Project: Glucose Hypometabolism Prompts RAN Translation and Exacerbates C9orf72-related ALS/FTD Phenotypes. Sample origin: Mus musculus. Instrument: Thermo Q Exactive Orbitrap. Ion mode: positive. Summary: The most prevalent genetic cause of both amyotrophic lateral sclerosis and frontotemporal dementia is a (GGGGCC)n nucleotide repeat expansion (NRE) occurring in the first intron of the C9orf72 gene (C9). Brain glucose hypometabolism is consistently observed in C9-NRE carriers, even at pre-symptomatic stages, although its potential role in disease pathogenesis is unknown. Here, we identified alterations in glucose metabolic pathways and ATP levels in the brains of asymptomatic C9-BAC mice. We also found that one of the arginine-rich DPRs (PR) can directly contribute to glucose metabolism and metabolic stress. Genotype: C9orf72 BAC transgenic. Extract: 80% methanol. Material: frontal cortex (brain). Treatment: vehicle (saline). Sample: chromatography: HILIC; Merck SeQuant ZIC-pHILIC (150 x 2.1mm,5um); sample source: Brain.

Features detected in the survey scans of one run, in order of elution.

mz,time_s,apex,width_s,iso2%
86.060,760,3.0e5,335,-
195.122,760,2.2e5,86,-
286.067,760,4.0e4,11,-
188.127,760,3.1e4,331,-
446.104,760,2.9e4,9,-
100.039,760,2.7e4,323,-
165.008,760,2.3e4,15,-
300.190,760,2.3e4,23,-
218.065,760,2.2e4,11,-
190.097,760,2.2e4,93,-
132.081,760,2.1e4,20,-
562.153,761,1.5e5,14,-
273.147,761,1.1e5,19,-
358.874,761,6.6e4,33,-
213.094,761,5.8e4,70,-
276.107,761,3.2e4,18,-
444.269,761,2.5e4,15,-
432.367,761,2.4e4,18,-
226.164,761,2.2e4,32,-
369.248,762,9.5e4,22,-
206.065,762,7.5e4,19,-
484.115,762,3.1e4,14,-
347.093,762,2.7e4,33,-
261.036,763,1.3e5,20,-
323.089,763,4.9e4,14,-
217.106,763,3.9e4,95,-
235.117,763,2.1e4,28,-
212.148,765,5.8e4,90,-
195.087,765,3.2e4,77,-
185.128,766,4.2e4,23,-
404.094,766,3.1e4,13,-
212.108,766,2.8e4,35,-
243.073,767,1.2e5,33,-
352.099,767,2.5e4,6,-
237.015,769,3.8e5,13,-
291.046,769,2.5e5,13,-
313.028,769,2.3e5,13,-
290.062,769,1.7e5,13,-
188.115,769,1.4e5,12,-
375.222,769,1.1e5,12,-
214.098,769,9.7e4,60,-
329.004,769,6.4e4,357,-
140.994,769,5.9e4,10,-
408.220,769,3.8e4,17,-
182.020,769,2.5e4,10,-
308.074,770,3.0e5,13,-
255.025,770,6.8e4,13,-
76.076,770,4.1e4,48,-
191.010,770,3.4e4,12,-
139.038,770,3.1e4,13,-
235.912,770,3.1e4,184,-
152.099,770,2.4e4,63,-
316.078,771,2.1e5,12,-
348.139,771,3.8e4,13,-
180.086,771,3.0e4,88,-
212.085,772,7.6e4,62,-
163.125,772,3.3e4,37,-
504.191,772,3.0e4,42,-
322.105,772,2.7e4,21,-
357.248,774,1.9e5,26,-
303.046,774,1.5e5,13,-
321.057,774,6.5e4,13,-
219.169,774,5.5e4,14,-
459.114,774,3.6e4,14,-
710.506,775,2.9e4,12,-
380.111,775,2.5e4,17,-
343.039,775,2.5e4,12,-
216.122,775,2.1e4,318,-
380.857,776,3.2e4,33,-
194.084,778,2.7e5,61,-
239.138,778,1.3e5,141,-
519.177,778,8.7e4,36,-
179.128,778,6.5e4,28,-
187.126,778,2.5e4,24,-
241.154,779,6.0e4,203,-
449.075,779,5.9e4,12,-
383.216,779,4.3e4,60,-
213.159,779,3.3e4,327,-
999.354,779,2.7e4,19,-
209.128,779,2.6e4,19,-
140.034,779,2.3e4,252,-
146.117,779,2.3e4,281,-
188.091,779,2.2e4,52,-
617.947,779,2.1e4,26,-
170.092,780,6.6e4,158,-
374.154,780,4.7e4,22,-
315.157,780,3.8e4,67,-
305.079,781,2.8e4,22,-
143.117,781,2.6e4,225,-
96.063,781,2.3e4,303,-
273.047,783,6.1e4,21,-
373.243,783,5.4e4,18,-
262.906,783,3.7e4,27,-
360.139,783,2.4e4,10,-
158.922,783,2.3e4,15,-
300.890,783,2.3e4,18,-
346.123,784,4.7e4,15,-
199.107,784,3.2e4,108,-
161.128,785,3.7e4,20,-
309.164,787,3.1e5,20,-
